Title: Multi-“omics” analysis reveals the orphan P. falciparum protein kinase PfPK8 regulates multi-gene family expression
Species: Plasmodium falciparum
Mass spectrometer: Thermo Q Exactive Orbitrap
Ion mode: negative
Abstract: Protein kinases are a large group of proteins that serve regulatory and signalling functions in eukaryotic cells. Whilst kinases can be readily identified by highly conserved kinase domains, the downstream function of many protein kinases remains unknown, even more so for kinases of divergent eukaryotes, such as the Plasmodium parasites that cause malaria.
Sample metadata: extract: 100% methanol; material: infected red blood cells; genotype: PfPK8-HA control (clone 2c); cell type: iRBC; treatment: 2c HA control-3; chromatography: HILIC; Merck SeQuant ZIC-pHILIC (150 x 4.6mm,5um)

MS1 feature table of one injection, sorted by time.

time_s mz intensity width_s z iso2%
448 108.996 8.1e4 11 - -
448 255.205 7.4e4 26 - -
450 248.080 1.6e5 30 - -
450 379.753 1.0e5 70 - -
451 701.511 1.1e5 68 - -
451 726.580 5.1e4 20 - -
452 221.155 1.3e5 42 - -
452 311.169 1.3e5 55 - -
452 400.253 1.1e5 43 - -
452 88.040 7.4e4 51 - -
452 200.174 7.1e4 55 - -
454 673.481 1.6e5 72 - -
455 213.186 7.5e4 53 - -
455 120.067 6.9e4 32 - -
455 124.004 5.1e4 20 - -
456 265.147 9.0e4 36 - -
456 185.155 7.7e4 31 - -
456 129.019 7.6e4 50 - -
456 861.673 7.2e4 16 - -
456 435.226 6.8e4 18 - -
456 462.249 6.6e4 10 - -
456 144.111 6.5e4 14 - -
457 294.179 1.8e5 54 - -
457 271.228 5.8e4 18 - -
457 107.996 5.4e4 25 - -
458 871.655 1.7e5 20 1 -
458 215.165 7.0e4 9 - -
459 847.656 2.8e5 18 1 -
459 845.641 1.1e5 15 1 -
459 229.208 7.5e4 45 - -
459 819.625 6.9e4 11 - -
459 253.217 6.6e4 40 - -
460 394.270 2.6e5 61 2 -
460 277.145 8.5e4 27 - -
460 167.071 7.8e4 11 - -
460 199.145 5.8e4 6 - -
460 205.867 5.3e4 14 - -
461 399.250 4.6e5 61 - -
461 171.139 3.1e5 66 - -
461 112.993 2.4e5 7 - -
461 155.108 1.3e5 13 - -
461 793.613 1.1e5 12 - -
461 315.145 9.1e4 15 - -
461 255.261 8.8e4 13 - -
461 136.999 7.9e4 33 - -
461 255.197 7.1e4 23 - -
461 269.212 6.9e4 29 - -
461 297.152 6.8e4 11 - -
461 199.134 5.3e4 6 - -
461 112.972 5.1e4 17 - -
462 112.978 2.8e5 4 - -
462 791.597 2.8e5 11 1 -
462 616.469 1.9e5 9 1 -
462 777.575 1.6e5 8 1 -
462 475.306 1.3e5 4 - -
462 310.202 1.2e5 9 - -
462 135.945 1.2e5 24 - -
462 182.988 9.2e4 22 - -
462 203.869 9.0e4 10 - -
462 297.243 8.8e4 60 - -
462 255.243 8.6e4 52 - -
462 440.335 8.5e4 6 - -
462 153.092 8.5e4 20 - -
462 215.056 7.7e4 9 - -
462 110.025 7.6e4 13 - -
462 170.131 6.9e4 5 - -
462 901.705 6.7e4 5 - -
462 301.129 6.1e4 15 - -
462 201.150 5.7e4 7 - -
462 126.905 5.5e4 29 - -
462 250.144 5.4e4 6 - -
463 91.022 4.9e5 9 - -
463 749.545 3.0e5 7 1 17
463 448.231 2.1e5 8 - -
463 421.211 1.7e5 5 - -
463 211.145 1.4e5 16 - -
463 255.124 1.2e5 12 - -
463 236.105 8.5e4 19 - -
463 642.487 7.2e4 7 - -
463 327.253 7.0e4 9 - -
463 502.326 6.9e4 4 - -
463 329.233 6.5e4 6 - -
464 735.530 2.9e5 8 1 -
464 761.547 2.5e5 6 1 -
464 127.051 2.5e5 10 - -
464 257.139 1.7e5 8 - -
464 185.119 1.5e5 10 - -
464 225.114 1.3e5 6 - -
464 312.229 1.2e5 5 - -
464 311.235 1.2e5 27 - -
464 860.609 1.1e5 6 - -
464 183.102 1.1e5 8 - -
464 257.103 1.0e5 13 - -
464 100.040 1.0e5 26 - -
464 211.098 9.9e4 10 - -
464 645.305 8.7e4 5 - -
464 289.129 7.6e4 12 - -
464 329.161 7.6e4 8 - -
464 464.273 6.0e4 5 - -
465 201.077 4.6e5 7 - -
465 619.289 2.8e5 6 - -
465 500.278 2.3e5 7 - -
465 187.134 2.1e5 6 - -
465 595.288 1.9e5 8 - -
465 197.082 1.8e5 10 - -
465 155.071 1.8e5 14 - -
465 464.313 1.7e5 7 - -
465 313.238 1.4e5 5 - -
465 299.222 1.3e5 7 - -
465 273.134 1.3e5 10 - -
465 163.123 1.2e5 5 - -
465 450.259 1.1e5 7 - -
465 271.119 1.0e5 19 - -
465 141.092 1.0e5 10 - -
465 554.347 9.9e4 5 - -
465 139.076 8.8e4 6 - -
465 298.275 7.9e4 3 - -
465 487.267 5.4e4 8 - -
466 185.082 4.9e5 14 - -
466 522.284 4.5e5 7 1 -
466 540.330 4.1e5 5 1 -
466 213.077 3.9e5 7 - -
466 476.278 3.9e5 5 1 -
466 187.098 3.7e5 10 - -
466 1031.553 3.5e5 3 1 -
466 245.103 3.4e5 5 - -
466 241.108 3.2e5 9 - -
466 513.830 3.1e5 4 - -
466 113.061 3.0e5 6 - -
466 125.061 2.8e5 5 - -
466 227.093 2.7e5 7 - -
466 149.108 2.7e5 4 - -
466 199.061 2.7e5 6 - -
466 173.118 2.6e5 10 - -
466 173.045 2.5e5 7 - -
466 169.051 2.3e5 6 - -
466 355.224 2.2e5 6 - -
466 313.214 2.1e5 5 - -
466 169.087 2.1e5 9 - -
466 465.309 2.1e5 6 - -
466 227.129 2.0e5 10 - -
466 228.160 2.0e5 7 - -
466 580.326 1.9e5 4 - -
466 156.116 1.9e5 3 - -
466 201.113 1.9e5 14 - -
466 468.306 1.8e5 7 - -
466 217.108 1.8e5 9 - -
466 239.140 1.8e5 6 - -
466 241.072 1.8e5 16 - -
466 448.307 1.7e5 4 - -
466 243.124 1.6e5 9 - -
466 553.396 1.5e5 6 - -
466 436.283 1.4e5 4 - -
466 241.145 1.0e5 5 - -
466 135.045 9.5e4 7 - -
466 132.049 9.2e4 4 - -
466 259.118 9.1e4 8 - -
466 435.252 7.5e4 4 - -
466 315.180 7.3e4 8 - -
466 471.319 7.1e4 4 - -
466 142.051 7.1e4 9 - -
466 409.234 6.2e4 5 - -
467 525.236 5.2e5 5 - -
467 221.093 5.1e5 4 - -
467 454.231 5.1e5 6 1 27
467 596.402 5.0e5 6 1 -
467 497.334 4.9e5 6 - -
467 483.318 4.8e5 6 1 -
467 753.514 4.6e5 5 1 -
467 187.061 4.4e5 4 - -
467 159.103 4.0e5 6 - -
467 142.100 3.9e5 5 - -
467 413.240 3.7e5 6 - -
467 180.016 3.6e5 3 - -
467 186.114 3.6e5 5 - -
467 344.035 3.5e5 6 - -
467 457.247 3.4e5 7 2 -
467 407.280 3.4e5 5 - -
467 145.087 3.4e5 7 - -
467 723.504 3.3e5 5 1 -
467 135.092 3.2e5 4 - -
467 431.251 3.1e5 3 - -
467 228.124 3.1e5 7 - -
467 155.035 3.1e5 7 - -
467 965.665 3.1e5 5 1 -
467 272.162 3.0e5 4 - -
467 270.182 3.0e5 5 - -
467 469.247 3.0e5 6 2 -
467 152.072 2.9e5 6 - -
467 709.487 2.9e5 5 - -
467 99.045 2.9e5 7 - -
467 526.315 2.9e5 4 - -
467 257.176 2.8e5 5 - -
467 115.040 2.8e5 18 - -
467 229.108 2.7e5 6 - -
467 113.024 2.7e5 5 - -
467 285.207 2.6e5 6 - -
467 131.071 2.6e5 6 - -
467 143.083 2.5e5 82 - -
467 411.274 2.5e5 6 - -
